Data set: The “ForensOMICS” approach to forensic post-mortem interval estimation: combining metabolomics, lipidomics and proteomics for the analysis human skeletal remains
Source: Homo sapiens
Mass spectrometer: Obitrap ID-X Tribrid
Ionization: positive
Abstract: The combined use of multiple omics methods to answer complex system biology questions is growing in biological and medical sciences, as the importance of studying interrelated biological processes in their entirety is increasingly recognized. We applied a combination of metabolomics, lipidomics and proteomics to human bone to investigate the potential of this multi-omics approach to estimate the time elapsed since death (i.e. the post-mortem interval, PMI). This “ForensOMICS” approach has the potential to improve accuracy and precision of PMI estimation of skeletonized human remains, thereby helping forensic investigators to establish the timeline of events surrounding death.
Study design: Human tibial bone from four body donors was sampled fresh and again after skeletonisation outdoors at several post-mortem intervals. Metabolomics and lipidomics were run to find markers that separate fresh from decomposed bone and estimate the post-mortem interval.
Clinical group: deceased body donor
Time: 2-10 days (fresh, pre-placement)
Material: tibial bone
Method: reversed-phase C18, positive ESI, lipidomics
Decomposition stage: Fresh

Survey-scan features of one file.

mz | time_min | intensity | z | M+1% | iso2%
822.074 | 5.75 | 2.8e6 | - | - | -
840.655 | 5.75 | 2.5e6 | - | - | -
812.625 | 5.75 | 2.2e6 | 1 | 53 | -
1124.826 | 5.75 | 2.1e6 | - | - | -
1168.852 | 5.75 | 2.1e6 | - | - | -
879.613 | 5.75 | 2.1e6 | 2 | 119 | -
858.604 | 5.75 | 1.9e6 | - | - | -
832.635 | 5.75 | 1.8e6 | 1 | 45 | -
844.087 | 5.75 | 1.7e6 | - | - | -
1052.768 | 5.75 | 1.6e6 | - | - | -
592.462 | 5.75 | 1.6e6 | - | - | -
854.672 | 5.75 | 1.5e6 | - | - | -
621.772 | 5.75 | 1.4e6 | - | - | -
834.647 | 5.75 | 1.4e6 | 1 | 36 | -
615.496 | 5.75 | 1.3e6 | 1 | 39 | -
655.493 | 5.75 | 1.3e6 | 1 | 42 | -
761.593 | 5.75 | 1.2e6 | - | - | -
527.436 | 5.75 | 1.1e6 | - | - | -
732.548 | 5.75 | 1.1e6 | - | - | -
571.461 | 5.75 | 1.1e6 | - | - | -
826.640 | 5.75 | 1.1e6 | 1 | 58 | -
923.640 | 5.75 | 1.1e6 | 1 | 74 | -
877.665 | 5.75 | 1.0e6 | - | - | -
1005.779 | 5.75 | 9.8e5 | - | - | -
806.615 | 5.75 | 8.4e5 | - | - | -
959.732 | 5.75 | 8.3e5 | - | - | -
1097.797 | 5.75 | 8.3e5 | - | - | -
797.500 | 5.75 | 8.0e5 | - | - | -
466.412 | 5.75 | 7.9e5 | - | - | -
378.359 | 5.75 | 7.8e5 | - | - | -
933.720 | 5.75 | 7.8e5 | - | - | -
584.475 | 5.75 | 7.7e5 | - | - | -
870.667 | 5.75 | 7.6e5 | - | - | -
829.661 | 5.75 | 7.4e5 | - | - | -
779.624 | 5.75 | 7.1e5 | - | - | -
672.528 | 5.75 | 6.9e5 | - | - | -
628.465 | 5.75 | 6.8e5 | - | - | -
536.405 | 5.76 | 7.5e5 | - | - | -
752.603 | 5.76 | 7.1e5 | - | - | -
624.958 | 5.76 | 7.0e5 | - | - | -
